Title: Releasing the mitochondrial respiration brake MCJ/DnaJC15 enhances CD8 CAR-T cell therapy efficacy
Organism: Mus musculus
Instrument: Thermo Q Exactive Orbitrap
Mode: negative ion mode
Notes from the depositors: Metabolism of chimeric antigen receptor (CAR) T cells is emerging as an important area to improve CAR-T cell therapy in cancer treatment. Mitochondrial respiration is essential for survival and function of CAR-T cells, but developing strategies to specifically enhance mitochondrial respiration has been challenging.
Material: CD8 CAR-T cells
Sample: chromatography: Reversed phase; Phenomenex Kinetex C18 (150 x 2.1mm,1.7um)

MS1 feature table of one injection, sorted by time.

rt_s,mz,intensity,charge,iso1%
142,249.078,1.0e5,-,-
142,773.534,9.3e4,-,-
142,433.167,7.8e4,-,-
142,503.359,7.4e4,-,-
142,495.369,7.4e4,-,-
142,207.012,7.3e4,-,-
142,202.076,6.5e4,-,-
142,570.331,6.0e4,-,-
142,281.139,5.3e4,-,-
142,603.448,1.1e5,-,-
142,468.281,1.0e5,-,-
142,229.145,6.3e4,-,-
142,333.220,6.2e4,-,-
142,341.270,3.3e5,-,-
142,515.235,8.7e4,-,-
142,73.030,6.4e4,-,-
143,397.254,3.8e5,-,-
143,83.025,3.5e5,-,-
143,298.247,3.4e5,-,-
143,186.158,1.8e5,-,-
143,381.241,9.0e4,-,-
143,245.103,9.0e4,-,-
143,99.045,8.4e4,-,-
143,293.212,7.8e4,-,-
143,726.545,7.3e4,-,-
143,201.957,7.2e4,-,-
143,701.539,4.0e5,1,52
143,627.539,2.6e5,1,44
143,135.945,2.4e5,-,-
143,585.343,1.2e5,-,-
143,344.170,9.8e4,-,-
143,611.329,8.9e4,-,-
143,368.193,8.7e4,-,-
143,459.351,8.6e4,-,-
143,321.244,8.2e4,-,-
143,785.670,6.9e4,-,-
143,143.035,6.4e4,-,-
143,341.233,6.3e4,-,-
143,406.307,5.3e4,-,-
143,221.067,5.2e4,-,-
143,82.954,3.9e5,-,-
143,407.221,2.0e5,-,-
143,403.138,1.5e5,-,-
143,68.996,1.5e5,-,-
143,133.992,1.5e5,-,-
143,677.449,1.3e5,1,60
143,423.074,1.2e5,-,-
143,407.283,1.1e5,-,-
143,369.266,1.1e5,-,-
143,612.386,9.6e4,-,-
143,200.174,8.9e4,-,-
143,390.294,8.8e4,-,-
143,213.150,7.2e4,-,-
143,166.040,6.9e4,-,-
144,92.928,6.1e4,-,-
144,371.244,3.2e5,1,20
144,389.285,1.7e5,-,-
144,141.019,8.9e4,-,-
144,285.244,2.2e5,-,-
144,201.077,1.0e5,-,-
144,445.336,8.0e4,-,-
144,551.363,7.6e4,-,-
144,160.912,7.5e4,-,-
144,723.516,6.6e4,-,-
144,117.933,5.5e4,-,-
144,124.052,5.4e4,-,-
144,261.985,5.3e4,-,-
144,293.180,2.5e5,-,-
144,343.285,7.7e4,-,-
145,305.176,4.8e5,-,-
145,360.239,2.1e5,-,-
145,389.287,1.9e5,-,-
145,379.244,1.8e5,-,-
145,538.377,1.1e5,-,-
145,427.190,9.0e4,-,-
145,375.272,7.3e4,-,-
145,308.198,6.5e4,-,-
145,365.250,5.5e4,-,-
145,137.036,5.1e4,-,-
145,779.590,7.4e4,-,-
145,102.957,7.2e4,-,-
145,79.957,6.9e4,-,-
145,87.009,4.4e5,-,-
145,205.160,2.9e5,-,-
145,721.508,1.8e5,-,-
145,396.216,1.4e5,-,-
145,423.235,9.0e4,-,-
145,375.314,8.8e4,-,-
145,383.257,7.3e4,-,-
145,160.937,6.9e4,-,-
145,75.009,6.6e4,-,-
145,312.263,6.5e4,-,-
145,119.035,5.7e4,-,-
145,565.246,5.4e4,-,-
146,250.145,2.4e5,-,-
146,241.072,1.8e5,-,-
146,381.260,1.5e5,-,-
146,243.124,1.2e5,-,-
146,325.178,6.4e4,-,-
146,571.513,5.3e4,-,-
146,211.170,1.3e5,-,-
146,137.024,9.9e4,-,-
146,146.035,7.9e4,-,-
146,163.040,7.4e4,-,-
146,615.566,7.2e4,-,-
146,100.934,7.1e4,-,-
146,729.480,6.4e4,-,-
146,95.976,6.1e4,-,-
146,325.257,5.7e4,-,-
146,654.461,5.7e4,-,-
146,311.259,2.4e5,-,-
146,84.951,1.5e5,-,-
146,757.657,1.1e5,-,-
146,313.275,1.0e5,-,-
146,183.103,9.3e4,-,-
146,98.025,9.0e4,-,-
146,405.286,7.5e4,-,-
146,112.955,7.4e4,-,-
146,73.030,6.8e4,-,-
146,421.236,9.2e4,-,-
146,143.108,8.2e4,-,-
146,112.999,8.1e4,-,-
146,431.320,5.7e4,-,-
147,585.529,5.6e5,1,48
147,715.555,2.1e5,1,55
147,375.278,1.8e5,-,-
147,367.285,1.2e5,-,-
147,369.268,1.2e5,-,-
147,131.071,1.1e5,-,-
147,313.143,8.9e4,-,-
147,389.345,8.6e4,-,-
147,72.017,8.5e4,-,-
147,299.149,7.7e4,-,-
147,241.057,6.7e4,-,-
147,153.092,6.4e4,-,-
147,261.985,6.0e4,-,-
147,277.166,2.8e5,-,-
147,337.187,1.3e5,-,-
147,264.161,1.2e5,-,-
147,541.466,9.2e4,-,-
147,185.155,9.0e4,-,-
147,215.165,8.0e4,-,-
147,872.566,6.0e4,-,-
147,354.203,5.3e4,-,-
147,227.015,9.6e4,-,-
147,143.991,6.5e4,-,-
147,116.035,5.9e4,-,-
147,82.041,5.6e4,-,-
147,279.164,5.6e4,-,-
147,321.210,5.2e4,-,-
147,299.223,9.8e4,-,-
147,580.339,9.3e4,-,-
148,93.824,7.3e4,-,-
148,381.241,6.6e4,-,-
148,612.385,6.1e4,-,-
148,405.228,5.0e4,-,-
148,535.403,3.3e5,-,-
148,426.187,2.2e5,-,-
148,185.082,1.5e5,-,-
148,390.329,1.0e5,-,-
148,321.174,8.1e4,-,-
148,227.093,7.8e4,-,-
148,361.187,7.1e4,-,-
148,758.660,6.4e4,-,-
148,417.212,5.0e4,-,-
148,214.189,9.1e4,-,-
148,267.144,7.6e4,-,-
148,217.854,7.2e4,-,-
148,417.244,6.7e4,-,-
148,301.166,6.2e4,-,-
148,429.180,6.2e4,-,-
148,94.925,4.9e4,-,-
148,735.524,1.1e5,-,-
148,223.098,8.1e4,-,-
148,187.134,8.0e4,-,-
148,742.539,6.6e4,-,-
148,565.342,6.6e4,-,-
148,167.071,6.2e4,-,-
148,219.088,6.1e4,-,-
148,169.051,6.1e4,-,-
148,327.163,5.3e4,-,-
148,443.141,5.2e4,-,-
149,505.375,4.5e5,1,34
149,673.563,2.8e5,1,45
149,187.061,1.4e5,-,-
149,281.173,1.4e5,-,-
149,425.328,1.3e5,-,-
149,760.513,9.6e4,-,-
149,439.256,9.4e4,-,-
149,607.442,9.1e4,-,-
149,545.406,8.4e4,-,-
149,812.539,7.7e4,-,-
149,273.134,7.0e4,-,-
149,512.290,6.6e4,-,-
149,86.000,5.7e4,-,-
149,421.227,5.1e4,-,-
149,252.099,1.1e5,-,-
149,215.092,1.0e5,-,-
149,398.258,8.0e4,-,-
149,243.197,7.4e4,-,-
